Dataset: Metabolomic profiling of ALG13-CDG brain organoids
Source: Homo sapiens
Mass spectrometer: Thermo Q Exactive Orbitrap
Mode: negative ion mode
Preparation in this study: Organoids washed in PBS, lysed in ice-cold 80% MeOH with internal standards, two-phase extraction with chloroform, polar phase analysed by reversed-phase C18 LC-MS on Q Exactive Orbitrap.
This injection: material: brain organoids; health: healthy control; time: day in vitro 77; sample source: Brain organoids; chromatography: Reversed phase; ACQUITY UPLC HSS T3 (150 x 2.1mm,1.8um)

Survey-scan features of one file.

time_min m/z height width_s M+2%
29.91 475.354 4.7e5 30 -
29.92 129.056 2.4e6 17 -
29.92 453.333 2.3e6 11 -
29.92 297.254 1.3e6 12 -
29.93 424.343 1.6e6 16 11
29.93 441.297 1.0e6 17 -
29.93 227.213 7.4e5 13 -
29.94 433.307 2.6e6 9 -
29.94 500.371 5.1e5 20 -
29.94 483.381 4.3e5 9 -
29.95 421.380 2.7e6 16 -
29.95 337.205 6.0e5 8 -
29.96 402.286 4.6e5 36 -
29.98 397.307 2.6e6 13 -
29.98 335.270 1.4e6 17 -
29.98 484.412 4.5e5 15 -
29.99 371.291 2.6e6 10 -
30.00 461.152 3.9e6 50 13
30.00 337.285 1.3e6 15 -
30.00 424.307 9.0e5 17 -
30.00 297.243 6.5e5 14 -
30.02 550.459 1.1e6 9 -
30.03 130.944 1.2e7 8 -
30.04 485.360 1.4e6 13 -
30.05 339.199 9.5e6 11 -
30.05 341.195 4.1e5 10 -
30.06 531.318 7.1e5 10 -
30.07 505.302 2.3e6 10 -
30.07 356.235 8.2e5 8 -
30.08 483.344 1.2e6 22 -
30.09 380.280 1.4e7 10 3
30.09 130.944 1.1e7 10 -
30.09 340.202 1.9e6 11 -
30.09 413.338 1.3e6 14 -
30.09 320.259 1.1e6 10 -
30.09 366.264 6.7e5 13 -
30.09 353.316 5.6e5 14 -
30.10 376.270 3.1e6 14 7
30.10 467.349 1.5e6 13 -
30.10 368.280 1.4e6 12 -
30.10 437.108 5.2e5 35 -
30.10 269.187 4.9e5 10 -
30.11 449.338 4.4e5 18 -
30.12 271.228 2.6e6 13 16
30.12 272.223 2.6e6 10 -
30.12 512.444 4.3e5 23 -
30.13 653.301 7.7e5 9 -
30.13 484.376 6.4e5 11 -
30.15 299.233 4.2e6 10 -
30.15 342.264 1.1e6 10 -
30.15 186.114 6.0e5 16 -
30.15 424.354 4.5e5 12 -
30.16 369.275 3.1e6 10 -
30.17 429.297 2.0e6 12 -
30.18 455.328 8.9e5 10 -
30.19 234.186 4.9e5 17 -
30.20 225.186 6.2e5 16 -
30.20 476.386 4.2e5 11 -
30.21 376.262 1.5e6 9 32
30.21 405.287 1.4e6 9 -
30.21 386.291 9.6e5 12 -
30.21 405.311 7.5e5 13 -
30.21 465.406 5.2e5 13 -
30.22 197.155 2.1e6 9 -
30.22 481.329 1.1e6 13 -
30.22 340.285 5.8e5 10 -
30.23 142.124 4.3e6 11 -
30.23 283.239 4.2e6 13 -
30.23 365.280 1.6e6 12 -
30.23 487.354 6.3e5 24 -
30.23 394.315 5.4e5 12 -
30.24 493.329 8.2e5 13 -
30.24 388.285 5.4e5 12 -
30.25 441.370 8.4e5 13 -
30.25 479.386 4.2e5 17 -
30.26 393.312 2.2e6 12 -
30.26 442.292 6.9e5 9 -
30.27 299.259 1.4e6 16 -
30.27 411.286 8.5e5 15 -
30.27 382.270 5.3e5 8 -
30.27 290.176 4.3e5 8 -
30.28 438.359 6.6e6 16 4
30.28 319.227 1.5e6 11 -
30.28 213.186 8.3e5 23 -
30.29 345.194 6.5e5 9 -
30.29 384.254 5.2e5 10 -
30.30 284.223 4.9e6 11 -
30.31 431.313 1.5e6 11 -
30.31 426.370 5.8e5 38 -
30.31 416.301 2.0e6 20 -
30.31 351.253 8.3e5 14 -
30.32 406.296 6.3e5 14 -
30.33 428.349 4.4e6 11 -
30.33 368.328 2.2e6 12 -
30.33 114.092 2.2e6 19 -
30.35 75.009 2.1e6 2 -
30.37 196.171 2.5e6 16 -
30.37 468.381 7.0e5 12 -
30.37 408.359 6.2e5 12 -
30.37 481.401 6.1e5 20 -
30.38 354.264 4.5e6 12 -
30.40 332.270 9.6e5 40 -
30.41 417.333 1.4e6 15 -
30.41 397.307 1.3e6 21 -
30.41 564.475 4.8e5 14 -
30.41 299.270 4.7e5 13 -
30.43 415.354 1.4e6 27 -
30.43 393.270 5.1e5 23 -
30.45 158.119 1.4e7 36 -
30.45 401.302 1.6e6 56 -
30.46 139.077 1.2e6 16 -
30.47 427.318 5.8e6 13 3
30.48 415.317 1.3e7 23 -
30.48 227.213 7.3e6 13 -
30.48 391.274 1.5e6 23 -
30.48 304.228 1.3e6 16 -
30.48 403.273 1.2e6 13 27
30.48 366.312 5.0e5 12 -
30.50 512.407 4.8e5 18 -
30.51 496.412 2.6e6 16 -
30.51 240.233 8.5e5 10 -
30.52 413.374 4.9e6 12 3
30.52 248.202 2.5e6 10 -
30.53 745.648 5.0e5 11 -
30.54 335.270 1.2e6 12 -
30.54 272.223 1.0e6 12 -
30.54 225.197 4.8e5 9 -
30.55 251.201 2.9e6 11 -
30.56 403.296 1.9e6 13 -
30.56 471.381 6.9e5 34 -
30.57 463.318 3.5e6 13 -
30.57 527.463 4.5e5 17 -
30.57 374.281 4.2e5 13 -
30.57 340.285 5.7e5 12 -
30.58 501.355 9.7e5 14 -
30.58 434.303 6.1e5 17 -
30.59 393.294 5.0e5 29 -
30.60 486.391 6.8e5 45 -
30.61 421.307 2.8e6 12 -
30.61 486.428 5.6e5 14 -
30.63 526.459 1.3e6 18 -
30.65 393.294 5.1e5 3 -
30.65 500.407 4.8e5 14 -
30.66 378.337 4.8e6 14 3
30.66 414.314 7.8e5 12 -
30.66 213.186 5.6e5 9 -
30.67 172.098 3.0e6 13 -
30.67 408.312 4.2e5 19 -
30.69 212.166 2.0e6 20 -
30.69 369.275 1.6e6 12 -
30.69 424.343 6.9e5 15 -
30.70 338.269 1.1e6 12 -
30.72 427.390 1.5e7 11 3
30.72 759.664 1.0e6 13 -
30.72 499.339 9.5e5 12 -
30.73 489.278 9.3e5 10 -
30.73 125.097 4.4e5 14 -
30.76 403.317 8.6e5 54 -
30.76 432.385 7.9e5 25 -
30.77 483.381 3.5e6 13 -
30.77 401.338 1.9e6 13 -
30.77 423.359 9.7e5 14 -
30.78 554.455 5.0e5 10 -
30.79 254.249 1.9e6 12 -
30.79 530.370 1.6e6 12 -
30.79 470.368 4.4e5 36 -
30.80 473.283 7.3e6 9 5
30.80 468.381 9.1e5 12 -
30.80 239.060 5.7e5 11 -
30.80 564.475 4.4e5 11 -
30.82 322.274 7.0e5 10 -
30.82 376.321 7.0e5 14 -
30.82 408.359 4.3e5 12 -
30.83 413.374 4.8e6 9 4
30.83 382.296 4.6e6 10 -
30.83 698.295 1.8e6 13 -
30.83 393.294 4.8e5 16 -
30.83 240.233 4.3e5 11 -
30.83 519.381 5.7e5 15 -
30.83 638.275 5.2e5 14 -
30.86 409.343 8.7e5 35 -
30.88 227.202 6.6e6 11 -
30.89 130.944 1.0e7 18 -
30.91 442.365 6.1e5 10 -
30.92 353.269 9.0e5 19 -
30.92 312.254 4.8e5 22 -
30.92 373.307 4.5e5 35 -
30.93 318.243 8.6e6 10 2
30.94 393.294 4.8e5 6 -
30.94 650.519 4.7e5 11 -
30.97 321.254 4.4e5 12 -
30.99 455.349 8.9e5 13 -
30.99 393.293 4.4e5 9 -
31.00 448.318 4.3e6 11 4
31.00 388.296 2.5e6 11 -
31.01 469.401 5.4e5 11 -
31.02 141.017 6.4e6 122 -
31.03 397.307 1.6e6 12 -
31.04 414.286 5.3e5 11 -
31.05 130.944 1.0e7 10 -
